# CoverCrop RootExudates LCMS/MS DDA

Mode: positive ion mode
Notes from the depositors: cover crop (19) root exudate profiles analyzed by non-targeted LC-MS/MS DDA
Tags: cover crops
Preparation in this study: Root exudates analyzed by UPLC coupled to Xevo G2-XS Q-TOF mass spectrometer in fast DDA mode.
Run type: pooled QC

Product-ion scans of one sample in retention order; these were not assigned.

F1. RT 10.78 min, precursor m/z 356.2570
(71.091 479)
(95.083 149)
(97.101 149)
(104.031 809)
(109.103 149)
(111.119 182)
(123.126 272)
(143.949 165)
(147.101 173)
(147.114 339)
(149.130 330)
(149.144 248)
(175.068 206)
(182.883 173)
(195.161 198)
(202.915 157)
(203.095 305)
(205.118 149)
(211.888 215)
(219.018 347)
(221.062 165)
(227.874 165)
(244.878 165)
(254.873 339)
(269.153 256)
(270.127 215)
(303.264 157)
(307.239 206)
(315.260 297)
(321.265 231)
(324.152 190)
(326.135 149)
(338.249 454)
(339.112 165)
(339.188 149)
(356.253 999)

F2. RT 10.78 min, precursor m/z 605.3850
(111.112 283)
(123.116 467)
(133.093 255)
(142.121 255)
(147.054 453)
(149.026 283)
(172.111 283)
(205.146 312)
(217.106 524)
(251.073 410)
(265.230 283)
(266.228 949)
(268.840 297)
(305.179 396)
(346.212 283)
(364.206 255)
(367.719 637)
(409.750 637)
(416.362 283)
(422.400 396)
(433.161 580)
(440.087 297)
(476.339 283)
(488.221 382)
(489.289 312)
(492.342 297)
(520.312 269)
(528.248 269)
(538.056 269)
(546.339 439)
(564.105 269)
(565.245 312)
(589.487 255)
(605.386 999)

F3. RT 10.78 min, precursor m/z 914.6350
(252.139 51)
(385.266 32)
(406.049 51)
(440.125 35)
(449.196 70)
(708.306 32)
(780.668 49)
(791.979 32)
(794.102 90)
(815.542 37)
(900.408 49)
(906.062 58)
(914.641 999)

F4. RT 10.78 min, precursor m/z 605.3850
(145.126 235)
(167.081 235)
(174.065 282)
(174.118 259)
(181.093 541)
(201.050 576)
(204.171 235)
(224.031 235)
(243.205 282)
(251.183 294)
(290.275 271)
(312.743 294)
(332.240 294)
(356.187 282)
(385.187 247)
(397.163 506)
(421.286 282)
(456.107 271)
(467.301 271)
(468.101 294)
(477.226 400)
(516.311 235)
(518.839 259)
(521.299 235)
(528.251 282)
(529.247 282)
(542.278 224)
(561.227 329)
(582.046 271)
(583.332 353)
(588.344 576)
(597.891 235)
(605.381 999)

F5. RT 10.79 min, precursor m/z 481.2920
(85.044 177)
(85.097 384)
(86.062 169)
(107.971 254)
(114.055 923)
(115.039 431)
(115.053 161)
(124.927 261)
(132.062 192)
(133.066 254)
(133.088 223)
(156.053 354)
(169.073 254)
(183.072 231)
(185.130 269)
(185.171 169)
(190.114 177)
(197.080 999)
(285.190 169)
(285.241 784)
(285.254 177)
(286.246 254)
(309.218 177)
(379.200 561)
(406.068 238)
(423.246 192)
(440.131 169)
(440.228 223)
(441.302 961)
(442.236 254)
(446.392 215)
(453.182 208)
(458.742 192)
(463.441 169)
(464.394 415)
(481.288 307)

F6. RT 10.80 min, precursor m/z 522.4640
(97.097 130)
(112.114 124)
(121.098 141)
(133.086 135)
(157.073 214)
(197.079 130)
(198.185 203)
(204.149 147)
(216.199 829)
(240.153 181)
(241.101 130)
(261.129 141)
(270.160 384)
(271.158 237)
(272.201 124)
(280.267 124)
(298.259 119)
(298.284 186)
(302.258 152)
(313.024 305)
(327.040 141)
(398.147 186)
(399.143 203)
(415.357 119)
(416.227 243)
(436.410 196)
(437.266 135)
(439.151 243)
(440.159 999)
(441.377 141)
(466.244 124)
(481.239 175)
(482.338 147)
(488.407 135)
(489.320 327)

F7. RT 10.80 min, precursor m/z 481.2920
(89.048 229)
(109.103 191)
(114.056 200)
(115.055 172)
(133.089 659)
(156.060 172)
(168.062 430)
(168.073 239)
(177.109 420)
(194.977 181)
(197.086 382)
(197.101 210)
(206.037 220)
(237.115 191)
(247.056 334)
(254.839 191)
(256.819 181)
(277.216 181)
(283.188 239)
(285.247 430)
(311.155 239)
(317.169 229)
(318.166 229)
(326.084 191)
(340.325 191)
(340.335 220)
(351.289 191)
(354.002 191)
(369.128 286)
(370.864 200)
(388.909 248)
(398.372 191)
(399.315 220)
(433.254 496)
(441.312 678)
(481.298 999)

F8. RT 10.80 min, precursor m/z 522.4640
(100.114 165)
(133.084 153)
(190.078 276)
(193.086 176)
(198.186 358)
(207.205 153)
(216.197 999)
(230.214 135)
(235.012 135)
(261.253 447)
(270.160 623)
(270.170 151)
(271.165 212)
(276.099 153)
(284.115 323)
(298.688 341)
(348.184 212)
(350.126 153)
(350.220 323)
(401.150 200)
(410.887 141)
(423.295 141)
(435.170 200)
(436.405 270)
(440.159 830)
(440.408 210)
(440.431 294)
(441.177 447)
(441.418 277)
(441.428 135)
(442.176 570)
(443.359 194)
(464.453 429)
(481.163 364)
(504.459 165)

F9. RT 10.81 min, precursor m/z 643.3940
(133.095 386)
(147.038 373)
(177.115 346)
(191.107 320)
(203.097 240)
(233.229 373)
(255.206 266)
(257.197 825)
(260.000 240)
(268.301 546)
(301.112 253)
(313.104 440)
(407.217 253)
(445.182 240)
(464.936 333)
(475.187 240)
(483.941 426)
(487.246 333)
(544.239 413)
(544.354 320)
(586.606 693)
(603.151 346)
(603.293 613)
(604.011 373)
(609.356 240)
(622.401 240)
(625.519 999)

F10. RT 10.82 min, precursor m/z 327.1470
(69.072 126)
(95.083 132)
(105.070 159)
(109.105 152)
(111.082 132)
(138.032 132)
(143.087 198)
(143.988 165)
(153.050 132)
(161.075 139)
(165.010 172)
(167.075 132)
(173.045 198)
(195.082 152)
(202.855 132)
(204.855 152)
(204.983 132)
(211.050 145)
(215.035 179)
(216.893 145)
(217.144 132)
(225.082 132)
(225.165 145)
(229.153 225)
(239.085 999)
(244.184 615)
(250.119 185)
(267.121 179)
(281.134 436)
(286.107 353)
(286.115 299)
(287.141 377)
(308.909 132)
(309.241 192)
(310.173 503)
(310.184 959)

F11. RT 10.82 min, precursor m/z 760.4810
(115.077 68)
(117.097 68)
(133.083 45)
(217.098 52)
(223.067 54)
(224.104 42)
(265.182 52)
(271.087 49)
(271.271 66)
(299.203 42)
(305.265 47)
(332.111 52)
(381.266 52)
(385.178 42)
(411.223 66)
(429.090 42)
(442.869 63)
(460.175 56)
(490.232 54)
(517.339 45)
(517.395 92)
(549.118 54)
(633.275 94)
(641.345 77)
(670.363 47)
(678.982 49)
(679.194 66)
(685.079 42)
(715.450 42)
(721.508 96)
(721.590 47)
(742.540 42)
(743.485 68)
(760.489 999)

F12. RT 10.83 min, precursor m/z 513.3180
(82.943 538)
(89.058 538)
(89.062 667)
(134.089 666)
(204.976 538)
(253.880 512)
(269.269 538)
(288.131 948)
(289.263 538)
(314.282 589)
(317.220 768)
(327.201 538)
(336.144 538)
(385.292 512)
(387.188 922)
(388.169 717)
(401.145 742)
(409.111 563)
(414.809 512)
(431.347 615)
(438.781 563)
(441.025 999)
(441.270 999)
(445.275 563)
(445.950 563)
(467.139 615)
(468.263 615)
(472.296 692)
(473.320 538)
(478.328 742)
(495.292 896)

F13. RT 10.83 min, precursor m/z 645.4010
(145.073 456)
(177.042 456)
(177.106 434)
(183.885 608)
(184.104 456)
(191.128 500)
(199.113 456)
(199.164 434)
(269.157 999)
(281.160 521)
(333.812 413)
(337.165 652)
(345.228 608)
(387.129 478)
(413.255 521)
(428.272 543)
(464.179 434)
(475.806 391)
(477.180 413)
(485.126 456)
(503.094 543)
(513.350 434)
(521.206 782)
(522.484 760)
(546.076 391)
(549.972 543)
(561.373 500)
(563.318 413)
(564.260 478)
(604.413 391)
(605.279 847)
(629.492 413)

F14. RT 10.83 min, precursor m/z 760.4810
(87.044 88)
(112.109 57)
(131.068 67)
(261.137 67)
(307.107 57)
(357.095 62)
(386.224 49)
(415.265 64)
(425.160 49)
(428.132 46)
(533.098 54)
(537.847 49)
(551.445 49)
(560.297 59)
(606.322 72)
(616.315 46)
(648.051 59)
(656.648 116)
(658.435 126)
(659.349 51)
(679.399 62)
(685.021 64)
(694.428 46)
(712.356 46)
(714.422 90)
(715.057 126)
(729.422 85)
(729.943 70)
(732.052 170)
(732.404 108)
(744.567 46)
(760.483 999)

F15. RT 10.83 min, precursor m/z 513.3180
(82.946 349)
(126.070 571)
(133.090 777)
(147.082 857)
(152.065 286)
(153.121 286)
(169.109 286)
(242.163 523)
(256.275 650)
(265.105 365)
(275.159 317)
(317.159 333)
(342.133 286)
(387.169 619)
(391.163 380)
(396.157 523)
(406.826 444)
(414.160 317)
(447.263 317)
(467.282 349)
(472.317 428)
(473.326 999)
(473.345 492)

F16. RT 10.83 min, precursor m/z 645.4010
(207.063 306)
(218.083 290)
(250.143 338)
(376.193 306)
(385.180 999)
(387.159 387)
(401.149 322)
(404.299 322)
(429.293 290)
(437.188 355)
(443.126 290)
(443.289 355)
(459.124 628)
(470.140 419)
(479.104 306)
(486.899 290)
(490.386 435)
(501.114 290)
(503.254 451)
(503.300 290)
(503.820 338)
(516.300 677)
(545.327 322)
(548.889 403)
(577.145 564)
(600.209 387)
(601.370 500)
(606.244 419)
(609.304 322)
(632.746 306)

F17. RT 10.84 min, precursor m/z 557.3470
(89.061 247)
(133.084 605)
(139.066 247)
(146.087 444)
(173.126 333)
(177.124 716)
(211.099 271)
(212.155 383)
(249.025 247)
(255.242 753)
(265.113 321)
(267.190 309)
(279.099 999)
(281.167 247)
(285.222 284)
(308.008 247)
(317.145 309)
(385.167 432)
(385.187 925)
(388.343 370)
(435.188 247)
(440.880 580)
(447.238 407)
(475.090 234)
(475.236 284)
(476.378 309)
(500.978 234)
(505.301 259)
(508.322 370)
(528.311 321)
(530.318 309)
(549.397 419)

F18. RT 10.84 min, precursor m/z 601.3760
(87.081 384)
(207.034 461)
(211.090 384)
(232.113 615)
(247.174 384)
(263.173 507)
(302.078 492)
(346.309 369)
(349.171 307)
(354.188 369)
(385.146 307)
(389.322 400)
(403.754 338)
(427.321 476)
(445.142 338)
(492.151 999)
(498.106 323)
(500.586 384)
(519.084 353)
(520.084 369)
(547.233 384)
(558.480 507)
(560.068 753)
(561.398 307)
(565.383 446)
(577.869 446)
(578.862 446)
(579.332 307)
(579.869 384)
(581.059 353)
(583.023 307)

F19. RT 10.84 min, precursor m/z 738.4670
(100.117 63)
(143.076 109)
(193.057 56)
(199.097 61)
(335.099 48)
(376.299 61)
(380.393 170)
(385.170 61)
(428.753 58)
(524.303 51)
(532.805 51)
(545.805 137)
(546.277 76)
(553.328 71)
(554.681 61)
(556.319 53)
(557.407 71)
(578.930 91)
(585.232 68)
(587.229 112)
(622.306 68)
(653.980 53)
(659.968 86)
(660.485 53)
(669.855 91)
(679.914 84)
(710.387 114)
(710.910 119)
(721.493 56)
(731.005 145)
(738.464 999)

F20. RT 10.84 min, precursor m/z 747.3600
(159.079 54)
(177.121 56)
(195.067 68)
(199.070 144)
(221.129 65)
(222.138 76)
(253.106 56)
(258.908 54)
(293.747 70)
(338.260 54)
(385.167 280)
(385.180 999)
(386.190 217)
(402.251 59)
(474.122 70)
(495.181 189)
(503.723 79)
(509.217 51)
(534.258 82)
(545.948 56)
(567.615 146)
(573.348 73)
(601.352 51)
(602.224 79)
(602.415 79)
(632.059 51)
(650.279 59)
(663.226 73)
(705.421 76)
(706.322 62)
(707.035 65)
(718.365 51)
(730.544 65)

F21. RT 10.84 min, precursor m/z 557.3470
(101.064 362)
(133.088 603)
(136.110 431)
(138.070 620)
(161.052 517)
(175.055 345)
(175.131 586)
(210.141 586)
(245.130 362)
(279.083 345)
(343.119 345)
(350.227 500)
(364.172 345)
(369.384 879)
(376.047 362)
(380.294 431)
(387.187 362)
(400.374 913)
(404.239 379)
(425.134 551)
(442.899 517)
(471.044 396)
(476.719 396)
(503.317 517)
(511.232 500)
(512.408 775)
(516.247 637)
(516.315 689)
(516.424 362)
(524.258 379)
(529.708 999)
(539.384 345)

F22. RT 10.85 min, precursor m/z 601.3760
(105.067 659)
(133.086 679)
(139.914 459)
(189.052 380)
(193.126 879)
(219.084 399)
(281.105 859)
(287.163 419)
(301.065 399)
(301.161 419)
(304.198 459)
(304.293 459)
(309.204 500)
(341.045 479)
(379.191 539)
(385.190 759)
(403.073 419)
(438.783 419)
(459.794 380)
(475.275 659)
(479.088 399)
(494.500 599)
(501.306 399)
(519.089 719)
(550.821 380)
(551.370 479)
(556.329 999)
(578.335 380)
(583.323 419)
(592.717 399)

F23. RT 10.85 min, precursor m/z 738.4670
(133.084 22)
(195.106 20)
(209.123 35)
(223.162 33)
(238.257 20)
(249.092 22)
(275.278 31)
(345.190 20)
(367.230 27)
(385.184 28)
(385.197 33)
(396.404 37)
(398.339 47)
(412.388 28)
(444.139 25)
(451.344 21)
(462.392 27)
(497.319 22)
(523.193 28)
(548.060 20)
(557.776 25)
(582.386 23)
(595.106 29)
(601.282 20)
(611.497 27)
(623.270 20)
(625.373 41)
(637.375 20)
(671.402 75)
(674.643 22)
(677.355 23)
(692.336 23)
(699.015 25)
(703.457 22)
(710.900 22)
(738.475 999)

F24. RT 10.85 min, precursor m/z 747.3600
(133.090 134)
(134.081 111)
(213.128 187)
(221.142 234)
(248.102 199)
(252.151 134)
(265.165 117)
(288.067 129)
(341.271 105)
(365.309 111)
(367.232 205)
(385.179 999)
(386.171 228)
(413.734 111)
(419.687 129)
(431.352 146)
(471.707 263)
(477.833 111)
(483.133 129)
(486.098 152)
(506.591 117)
(563.295 257)
(623.996 129)
(629.349 193)
(663.067 140)
(669.424 117)
(681.449 164)
(685.221 117)
(690.270 123)
(693.035 117)
(707.994 117)
(717.461 123)
(730.262 140)
(731.510 123)
(738.475 117)

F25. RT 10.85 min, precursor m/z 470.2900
(121.065 256)
(157.125 244)
(159.085 390)
(197.116 219)
(219.177 231)
(229.247 402)
(252.142 365)
(260.180 280)
(265.106 292)
(284.144 524)
(299.309 341)
(304.183 219)
(316.220 219)
(337.246 219)
(345.128 231)
(347.149 616)
(353.279 231)
(357.268 219)
(382.325 231)
(385.176 598)
(385.192 524)
(386.177 219)
(386.221 292)
(387.196 463)
(389.184 280)
(424.245 231)
(429.259 548)
(429.297 548)
(430.211 999)
(453.262 219)
(453.446 231)

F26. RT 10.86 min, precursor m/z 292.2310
(69.069 292)
(91.057 292)
(107.086 341)
(109.099 256)
(117.074 256)
(120.076 219)
(151.047 316)
(152.109 268)
(163.119 243)
(165.167 231)
(166.889 292)
(167.023 231)
(173.114 718)
(180.137 231)
(182.079 231)
(202.058 243)
(203.992 414)
(205.104 231)
(206.975 268)
(208.109 304)
(211.062 280)
(211.071 999)
(222.137 268)
(235.143 292)
(236.138 475)
(249.152 280)
(251.060 243)
(251.198 316)
(264.077 268)
(265.090 219)
(265.098 388)
(277.185 231)

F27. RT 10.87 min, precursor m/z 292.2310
(81.074 999)
(91.051 380)
(95.050 285)
(95.090 317)
(121.062 333)
(121.072 555)
(136.054 301)
(138.128 285)
(161.131 317)
(187.142 333)
(208.110 285)
(209.935 301)
(223.093 396)
(235.143 634)
(237.051 349)
(237.144 412)
(251.054 967)
(263.142 333)
(275.128 317)
(277.094 809)
(277.169 333)
(278.102 809)

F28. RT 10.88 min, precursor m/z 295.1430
(81.070 329)
(87.046 238)
(91.058 261)
(103.052 240)
(103.056 310)
(105.066 231)
(105.072 302)
(106.081 477)
(121.063 284)
(129.068 340)
(133.062 863)
(133.073 227)
(135.018 227)
(135.081 534)
(136.119 284)
(143.083 272)
(156.976 238)
(165.037 272)
(165.123 284)
(167.057 647)
(173.134 227)
(174.124 272)
(183.108 272)
(184.171 738)
(184.185 488)
(191.113 227)
(199.031 465)
(205.107 999)
(211.143 352)
(237.128 238)
(240.137 227)
(249.170 307)
(265.101 352)
(266.096 250)
(278.283 261)
(280.088 238)

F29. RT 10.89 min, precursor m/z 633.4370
(104.058 123)
(105.075 171)
(137.015 137)
(164.044 137)
(175.131 130)
(208.131 171)
(224.234 205)
(250.145 123)
(262.916 123)
(269.203 232)
(285.175 164)
(289.256 130)
(291.188 123)
(305.248 185)
(330.201 212)
(356.292 123)
(360.664 123)
(385.181 123)
(415.287 157)
(438.336 123)
(447.159 144)
(453.318 164)
(489.419 164)
(505.271 171)
(516.371 164)
(559.335 164)
(566.272 164)
(598.308 130)
(600.322 444)
(607.373 137)
(614.370 137)
(615.225 123)
(619.256 144)
(633.428 999)

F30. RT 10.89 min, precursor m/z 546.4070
(112.112 241)
(112.120 999)
(140.909 251)
(164.919 211)
(183.143 211)
(184.899 422)
(184.977 231)
(207.082 201)
(209.152 251)
(229.155 241)
(231.809 502)
(242.861 281)
(248.178 221)
(250.149 241)
(272.921 271)
(298.265 251)
(310.266 342)
(316.188 201)
(323.162 251)
(325.148 211)
(331.113 362)
(378.031 201)
(383.142 271)
(383.156 241)
(385.188 312)
(420.193 402)
(445.401 281)
(447.157 362)
(447.434 201)
(460.287 201)
(461.338 221)
(465.131 532)
(465.281 523)
(472.848 291)
(528.424 452)
(529.413 251)

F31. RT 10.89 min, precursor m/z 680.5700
(97.067 389)
(175.126 253)
(202.128 224)
(209.132 497)
(220.105 487)
(224.242 999)
(225.241 399)
(231.131 516)
(235.140 321)
(238.259 234)
(401.148 282)
(402.894 214)
(461.221 243)
(492.400 205)
(492.479 195)
(510.404 906)
(510.428 750)
(510.486 234)
(511.413 253)
(528.512 263)
(536.179 351)
(552.833 205)
(559.346 234)
(616.936 205)
(644.855 458)
(662.489 321)
(663.135 205)

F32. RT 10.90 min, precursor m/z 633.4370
(105.069 132)
(138.054 170)
(164.088 145)
(167.031 138)
(196.115 163)
(203.182 132)
(228.089 157)
(252.176 151)
(255.224 233)
(352.193 138)
(367.192 138)
(435.133 214)
(453.279 138)
(459.179 182)
(485.305 132)
(490.391 132)
(529.073 245)
(536.503 145)
(556.773 188)
(600.338 999)
(611.863 239)
(621.617 277)
(621.696 157)
(624.378 132)

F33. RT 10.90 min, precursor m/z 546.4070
(105.066 145)
(111.046 212)
(112.112 999)
(112.123 351)
(115.080 133)
(116.061 121)
(142.943 182)
(161.112 145)
(206.897 200)
(258.120 170)
(275.057 145)
(298.280 133)
(325.316 164)
(362.011 127)
(379.174 321)
(381.158 127)
(385.186 406)
(391.101 212)
(397.278 170)
(401.177 279)
(401.276 121)
(403.217 157)
(421.708 145)
(473.245 121)
(481.891 151)
(487.136 121)
(500.298 127)
(503.110 188)
(507.308 133)
(512.789 127)
(528.434 291)
(529.434 303)
(529.456 248)
(546.413 889)

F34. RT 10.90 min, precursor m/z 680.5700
(126.102 165)
(224.236 986)
(225.247 465)
(244.132 105)
(252.267 215)
(255.214 105)
(258.182 151)
(267.271 105)
(347.227 96)
(385.195 183)
(400.847 110)
(414.242 96)
(450.962 133)
(467.169 110)
(498.284 119)
(510.402 202)
(510.423 999)
(511.413 178)
(517.704 137)
(524.445 178)
(528.091 110)
(553.274 165)
(564.066 105)
(593.337 188)
(600.046 96)
(619.406 96)
(622.356 105)
(639.448 215)
(641.041 133)
(662.308 110)
(666.742 151)
(668.341 110)

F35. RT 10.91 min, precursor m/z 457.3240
(89.063 75)
(105.073 103)
(112.112 62)
(135.079 75)
(151.071 56)
(153.130 87)
(168.001 84)
(231.233 84)
(270.236 72)
(277.170 56)
(300.081 56)
(316.157 65)
(362.288 59)
(376.358 62)
(381.151 159)
(392.321 78)
(430.337 62)
(445.320 84)
(457.320 999)

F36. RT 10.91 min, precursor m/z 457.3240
(135.011 487)
(135.081 225)
(173.137 325)
(186.918 225)
(203.028 287)
(205.128 262)
(220.940 425)
(229.113 262)
(253.164 300)
(265.109 300)
(295.249 300)
(297.221 250)
(305.120 287)
(329.248 312)
(334.182 462)
(354.168 275)
(366.081 349)
(372.690 999)
(374.374 237)
(397.247 637)
(413.320 250)
(415.424 250)
(417.231 312)

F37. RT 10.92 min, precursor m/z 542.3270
(105.068 64)
(144.079 59)
(166.093 50)
(201.004 50)
(202.987 57)
(247.044 64)
(262.081 47)
(317.186 62)
(321.029 59)
(321.196 59)
(343.169 55)
(343.202 59)
(350.223 69)
(379.158 999)
(379.174 453)
(386.190 52)
(388.946 69)
(397.194 89)
(415.734 50)
(425.304 47)
(441.796 59)
(457.242 50)
(461.142 69)
(465.377 82)
(477.222 64)
(482.311 64)
(497.281 62)
(498.286 55)
(512.347 67)
(525.372 62)

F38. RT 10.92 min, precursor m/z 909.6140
(105.077 35)
(119.962 37)
(133.084 46)
(133.092 21)
(177.119 19)
(223.154 23)
(293.221 16)
(332.198 16)
(356.199 16)
(373.211 17)
(375.209 22)
(385.192 55)
(478.281 16)
(534.583 23)
(580.345 18)
(585.146 28)
(599.226 16)
(689.917 16)
(754.102 18)
(788.736 20)
(831.460 18)
(846.440 16)
(851.476 27)
(862.172 18)
(864.867 24)
(867.373 22)
(868.934 16)
(892.526 20)
(892.557 41)
(893.516 20)
(909.609 999)

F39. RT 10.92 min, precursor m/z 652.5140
(110.077 72)
(170.115 69)
(197.127 177)
(199.107 79)
(214.791 116)
(246.187 79)
(270.205 267)
(271.195 90)
(271.216 513)
(311.114 126)
(323.070 108)
(355.212 69)
(382.911 72)
(383.327 512)
(383.348 303)
(384.339 372)
(401.159 79)
(415.663 108)
(442.286 79)
(443.288 87)
(452.374 72)
(452.403 87)
(458.174 87)
(464.464 159)
(503.787 90)
(508.859 72)
(518.958 112)
(551.817 123)
(556.309 227)
(582.438 159)
(601.032 76)
(622.820 112)
(625.398 90)
(635.293 87)
(636.426 170)
(652.507 999)

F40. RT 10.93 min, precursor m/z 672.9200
(85.031 319)
(117.093 430)
(133.078 305)
(134.085 319)
(175.097 347)
(175.130 999)
(180.103 500)
(216.186 278)
(272.163 278)
(277.211 292)
(282.176 361)
(349.869 278)
(481.823 500)
(521.238 416)
(524.103 333)
(533.375 333)
(537.331 486)
(546.098 375)
(548.867 319)
(550.312 639)
(571.133 416)
(573.200 347)
(582.712 292)
(584.393 278)
(591.305 333)
(609.198 319)
(632.252 292)
(633.222 278)
(635.320 569)
(638.348 444)
(640.898 389)
(644.360 555)
(645.366 402)
(655.356 389)
